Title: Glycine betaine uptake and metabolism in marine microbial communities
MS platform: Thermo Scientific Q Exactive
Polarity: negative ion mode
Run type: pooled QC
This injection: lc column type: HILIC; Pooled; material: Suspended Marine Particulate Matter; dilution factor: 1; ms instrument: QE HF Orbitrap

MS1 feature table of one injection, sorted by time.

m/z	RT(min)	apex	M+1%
74.023	8.39	1.7e5	-
152.883	8.39	1.4e5	-
270.798	8.39	1.3e5	-
128.998	8.41	8.5e4	-
145.051	8.42	9.2e5	-
131.035	8.42	8.9e5	-
133.051	8.42	7.8e5	-
148.051	8.42	7.1e5	-
122.035	8.42	6.4e5	-
163.062	8.42	6.0e5	-
134.035	8.42	5.3e5	-
135.894	8.42	5.2e5	-
91.029	8.42	5.2e5	-
82.040	8.42	5.2e5	-
175.062	8.42	5.1e5	-
136.051	8.42	5.0e5	-
157.051	8.42	4.9e5	-
159.067	8.42	4.4e5	-
171.067	8.42	4.2e5	-
118.040	8.42	3.6e5	-
130.040	8.42	3.3e5	-
95.024	8.42	3.3e5	-
150.066	8.42	3.1e5	-
162.066	8.42	3.0e5	-
189.077	8.42	2.7e5	-
105.045	8.42	2.6e5	-
173.082	8.42	2.6e5	-
132.899	8.42	2.5e5	-
198.078	8.42	2.2e5	-
111.019	8.42	2.1e5	-
125.034	8.42	1.9e5	-
88.003	8.42	1.9e5	-
152.046	8.42	1.8e5	-
239.106	8.42	1.6e5	-
100.984	8.42	1.2e5	-
96.056	8.42	1.1e5	-
196.064	8.42	1.0e5	-
65.013	8.44	7.1e5	-
92.024	8.44	6.4e5	-
124.050	8.44	2.6e5	-
110.035	8.44	2.5e5	-
188.092	8.44	2.1e5	-
268.801	8.44	1.5e5	-
152.995	8.45	1.1e5	-
137.939	8.45	1.1e5	-
164.839	8.45	9.5e4	-
61.998	8.47	1.4e5	-
100.039	8.47	1.0e5	-
157.011	8.47	7.9e4	-
210.059	8.48	1.3e5	-
112.984	8.48	8.4e4	-
131.035	8.50	4.0e5	-
65.997	8.50	2.6e5	-
248.054	8.50	1.5e5	-
72.008	8.50	1.2e5	-
169.097	8.50	8.1e4	-
87.019	8.52	9.9e4	-
156.911	8.53	1.0e5	-
212.948	8.53	8.1e4	-
96.921	8.55	2.7e5	-
115.039	8.55	9.2e4	-
61.005	8.56	1.6e5	-
227.926	8.56	1.2e5	-
150.886	8.56	1.2e5	-
193.050	8.56	8.9e4	-
133.886	8.58	1.7e5	-
284.268	8.58	9.6e4	-
92.049	8.58	9.2e4	-
136.862	8.63	3.6e5	-
61.005	8.63	1.4e5	-
162.842	8.64	7.4e4	-
152.995	8.66	8.6e4	-
288.909	8.66	8.5e4	-
138.859	8.66	7.5e4	-
108.936	8.66	6.9e4	-
286.912	8.67	1.6e5	-
257.939	8.67	1.3e5	-
199.170	8.67	8.1e4	-
227.928	8.69	1.4e5	-
156.997	8.69	1.1e5	-
128.009	8.69	5.2e4	-
188.015	8.70	8.3e4	-
150.041	8.72	6.8e5	-
60.967	8.72	6.3e5	-
186.018	8.72	2.2e5	-
191.013	8.72	2.1e5	-
60.974	8.72	8.7e4	-
134.864	8.73	7.6e5	-
133.014	8.73	9.9e4	-
136.012	8.75	1.8e5	-
232.924	8.75	1.1e5	-
154.440	8.75	5.3e4	-
60.983	8.77	7.0e5	-
189.015	8.78	4.1e5	-
118.040	8.80	3.5e5	-
90.009	8.80	2.4e5	-
146.071	8.80	1.8e5	-
144.056	8.80	1.6e5	-
201.113	8.80	1.5e5	-
213.089	8.80	1.4e5	-
101.023	8.80	9.8e4	-
133.040	8.80	9.0e4	-
108.038	8.80	8.5e4	-
156.042	8.80	7.0e4	-
60.983	8.81	6.9e5	-
72.008	8.81	7.4e4	-
100.039	8.81	6.8e4	-
130.040	8.83	4.8e5	-
186.078	8.83	2.9e5	-
147.067	8.83	2.8e5	-
150.066	8.83	2.7e5	-
105.045	8.83	2.5e5	-
189.077	8.83	1.6e5	-
162.066	8.83	1.5e5	-
173.046	8.83	1.4e5	-
184.062	8.83	1.2e5	-
146.035	8.83	1.1e5	-
69.008	8.83	1.1e5	-
161.082	8.83	1.1e5	-
183.067	8.83	1.0e5	-
165.077	8.83	9.1e4	-
108.055	8.83	6.8e4	-
239.106	8.83	6.3e4	-
210.059	8.83	5.9e4	-
94.924	8.85	9.7e5	-
61.001	8.85	4.8e5	-
72.942	8.85	4.7e5	-
96.055	8.85	1.0e5	-
164.034	8.86	7.4e4	-
115.039	8.86	7.3e4	-
145.051	8.88	8.5e5	9
109.040	8.88	8.0e5	-
92.024	8.88	6.8e5	-
65.013	8.88	5.5e5	-
163.062	8.88	5.4e5	-
91.029	8.88	4.9e5	-
136.051	8.88	4.8e5	-
120.056	8.88	4.3e5	-
157.051	8.88	4.2e5	-
134.035	8.88	4.1e5	-
68.013	8.88	4.0e5	-
82.040	8.88	3.9e5	-
159.067	8.88	3.8e5	-
148.051	8.88	3.5e5	-
122.035	8.88	3.3e5	-
175.062	8.88	3.2e5	-
246.057	8.88	3.1e5	-
198.078	8.88	2.8e5	-
110.035	8.88	2.6e5	-
124.050	8.88	2.5e5	-
108.019	8.88	2.5e5	-
177.077	8.88	2.3e5	-
65.997	8.88	2.2e5	-
172.027	8.88	1.9e5	-
116.024	8.88	1.7e5	-
81.045	8.88	1.7e5	-
202.073	8.88	1.6e5	-
172.062	8.88	1.6e5	-
149.046	8.88	1.5e5	-
121.040	8.88	1.5e5	-
200.093	8.88	1.4e5	-
160.062	8.88	1.4e5	-
190.073	8.88	1.4e5	-
125.035	8.88	1.4e5	-
138.066	8.88	1.4e5	-
185.082	8.88	1.4e5	-
210.078	8.88	1.3e5	-
187.062	8.88	1.3e5	-
161.046	8.88	1.2e5	-
164.046	8.88	1.1e5	-
104.024	8.88	1.1e5	-
152.046	8.88	1.1e5	-
162.078	8.88	1.1e5	-
111.055	8.88	1.0e5	-
97.039	8.88	1.0e5	-
80.024	8.88	9.9e4	-
160.051	8.88	9.2e4	-
140.046	8.88	8.8e4	-
150.030	8.88	8.6e4	-
151.062	8.88	8.0e4	-
134.071	8.88	7.6e4	-
174.078	8.88	7.4e4	-
123.019	8.88	6.5e4	-
227.070	8.88	4.5e4	-
128.009	8.89	6.0e4	-
239.113	8.89	5.5e4	-
177.859	8.89	3.7e4	-
119.024	8.91	9.1e4	-
115.014	8.91	7.5e4	-
60.983	8.92	5.8e5	-
66.008	8.92	4.7e5	-
121.051	8.92	4.2e5	-
78.918	8.92	3.9e5	-
84.019	8.92	1.9e5	-
60.980	8.92	1.9e5	-
179.057	8.92	1.6e5	-
111.019	8.92	1.3e5	-
180.859	8.92	8.4e4	-
99.925	8.92	8.2e4	-
137.035	8.94	1.3e5	-
213.073	8.94	7.6e4	-
61.004	8.99	1.3e5	-
196.064	8.99	1.1e5	-
96.976	8.99	1.1e5	-
133.059	8.99	8.6e4	-
60.870	9.02	3.5e5	-
112.998	9.02	2.3e5	-
131.035	9.06	5.5e5	-
133.051	9.06	4.3e5	-
90.009	9.06	2.2e5	-
144.056	9.06	2.2e5	-
175.062	9.06	2.2e5	-
93.008	9.06	1.9e5	-
173.082	9.06	1.9e5	-
146.071	9.06	1.5e5	-
210.078	9.06	1.2e5	-
89.013	9.06	1.0e5	-
84.027	9.06	5.3e4	-
123.019	9.06	5.3e4	-
193.050	9.06	5.2e4	-
76.987	9.06	4.9e4	-
230.104	9.06	4.8e4	-
191.093	9.06	4.6e4	-
180.859	9.06	3.5e4	-
98.973	9.08	1.3e5	-
289.070	9.08	8.2e4	-
176.825	9.08	5.2e4	-
152.995	9.10	3.0e5	-
135.055	9.10	4.5e4	-
60.957	9.11	8.7e4	-
100.970	9.11	5.9e4	-
164.034	9.11	4.0e4	-
61.027	9.13	1.1e5	-
60.967	9.14	3.5e5	-
61.017	9.14	3.2e5	-
94.979	9.16	8.2e5	-
61.005	9.16	8.2e4	-
197.807	9.16	7.8e4	-
99.925	9.16	4.2e4	-
102.055	9.16	3.7e4	-
97.972	9.17	1.7e5	-
97.039	9.17	5.1e4	-
195.810	9.17	4.5e4	-
138.030	9.19	5.0e4	-
128.009	9.19	4.6e4	-
217.108	9.21	7.9e4	-
61.017	9.22	1.9e5	-
164.046	9.22	7.1e4	-
228.089	9.22	6.9e4	-
156.056	9.22	6.9e4	-
124.121	9.22	6.3e4	-
203.093	9.22	6.1e4	-
123.019	9.22	5.9e4	-
113.034	9.22	5.1e4	-
211.073	9.22	4.9e4	-
158.035	9.22	2.8e4	-
329.483	9.24	7.6e4	-
146.035	9.24	6.4e4	-
133.051	9.25	3.2e5	-
122.035	9.25	2.0e5	-
110.035	9.25	1.7e5	-
111.019	9.25	1.1e5	-
69.008	9.25	8.0e4	-
84.019	9.25	7.8e4	-
200.094	9.25	7.7e4	-
216.089	9.25	7.7e4	-
160.062	9.25	7.3e4	-
162.077	9.25	7.2e4	-
119.024	9.25	6.8e4	-
104.024	9.25	6.5e4	-
96.008	9.25	6.4e4	-
186.043	9.25	5.9e4	-
195.044	9.25	5.8e4	-
150.030	9.25	4.9e4	-
108.055	9.25	4.4e4	-
139.050	9.25	4.0e4	-
171.066	9.27	4.3e5	11
90.009	9.27	1.6e5	-
174.078	9.27	6.8e4	-
158.046	9.27	5.9e4	-
120.019	9.27	5.6e4	-
409.986	9.27	4.4e4	-
135.030	9.27	3.4e4	-
94.003	9.28	4.2e4	-
127.942	9.28	3.4e4	-
127.075	9.30	1.0e5	-
464.986	9.30	5.9e4	-
88.039	9.30	5.2e4	-
119.060	9.30	4.4e4	-
123.008	9.30	4.1e4	-
193.050	9.30	3.9e4	-
412.147	9.32	7.3e4	-
288.877	9.32	4.1e4	-
200.931	9.32	4.0e4	-
89.013	9.33	9.8e4	-
215.074	9.33	4.0e4	-
355.985	9.36	5.0e4	-
250.048	9.38	3.9e4	-
357.981	9.38	3.8e4	-
187.097	9.41	3.0e5	14
303.980	9.41	1.0e5	-
460.992	9.41	7.6e4	-
199.970	9.41	5.5e4	-
105.018	9.41	3.8e4	-
110.916	9.41	3.0e4	-
60.870	9.42	1.4e5	-
245.086	9.42	1.2e5	-
184.062	9.42	8.2e4	-
69.008	9.42	7.2e4	-
84.019	9.42	7.1e4	-
409.986	9.42	6.5e4	-
160.051	9.42	6.4e4	-
195.044	9.42	4.7e4	-
177.859	9.42	2.6e4	-
144.969	9.44	1.6e5	-
301.983	9.44	1.4e5	-
356.983	9.44	8.4e4	-
354.986	9.44	6.1e4	-
305.977	9.44	5.1e4	-
102.055	9.44	3.9e4	-
87.971	9.45	3.6e5	-
74.939	9.45	3.0e5	-
89.968	9.45	2.8e5	-
125.945	9.45	1.3e5	-
93.008	9.45	1.3e5	-
123.948	9.45	1.1e5	-
108.919	9.45	9.3e4	-
246.982	9.45	8.6e4	-
328.484	9.45	5.7e4	-
99.008	9.45	4.1e4	-
146.054	9.45	3.7e4	-
195.975	9.47	5.5e5	-
140.975	9.47	4.7e5	-
142.972	9.47	4.6e5	-
193.978	9.47	3.3e5	-
197.973	9.47	2.6e5	-
250.976	9.47	9.2e4	-
106.922	9.47	7.7e4	-
330.482	9.47	5.8e4	-
286.880	9.47	5.6e4	-
91.965	9.47	5.2e4	-
129.055	9.47	4.4e4	-
838.004	9.47	3.0e4	-
462.989	9.48	8.4e4	-
244.082	9.50	8.6e5	-
114.919	9.50	6.4e4	-
216.099	9.50	6.3e4	-
99.925	9.50	4.7e4	-
110.925	9.52	3.2e5	13
126.902	9.52	1.8e5	-
318.061	9.52	5.1e4	-
138.030	9.52	4.7e4	-
130.956	9.52	4.6e4	-
129.892	9.53	4.3e5	-
165.077	9.53	6.2e4	-
60.869	9.55	2.5e5	-
183.067	9.55	7.5e4	-
133.040	9.55	6.4e4	-
131.035	9.56	2.6e5	-
186.078	9.56	1.6e5	-
108.936	9.56	1.2e5	-
128.899	9.56	1.2e5	-
152.995	9.56	1.1e5	-
210.078	9.56	6.8e4	-
282.084	9.56	6.7e4	-
185.082	9.56	6.2e4	-
60.983	9.58	7.2e5	-
146.866	9.58	3.9e5	-
148.863	9.58	1.3e5	-
150.886	9.58	1.1e5	-
232.924	9.58	1.1e5	-
225.089	9.58	8.1e4	-
172.007	9.58	7.6e4	-
134.882	9.59	4.2e5	-
144.869	9.59	3.4e5	-
293.176	9.59	1.3e5	-
152.883	9.59	8.2e4	-
180.066	9.59	8.0e4	-
208.934	9.61	4.2e5	-
286.912	9.61	1.9e5	-
110.035	9.61	1.8e5	-
92.959	9.61	1.7e5	-
210.931	9.61	1.7e5	-
224.971	9.61	1.1e5	-
211.976	9.61	8.3e4	-
157.907	9.63	7.8e5	-
87.008	9.63	2.5e5	-
215.032	9.63	2.0e5	-
66.009	9.63	1.4e5	-
162.066	9.63	9.8e4	-
121.040	9.63	9.4e4	-
167.836	9.64	9.4e5	-
136.891	9.64	8.4e5	-
171.830	9.64	6.1e5	-
61.004	9.64	5.3e5	-
174.828	9.64	4.7e5	-
135.894	9.64	2.1e5	-
187.061	9.64	1.8e5	-
176.825	9.64	1.7e5	-
132.899	9.64	1.4e5	-
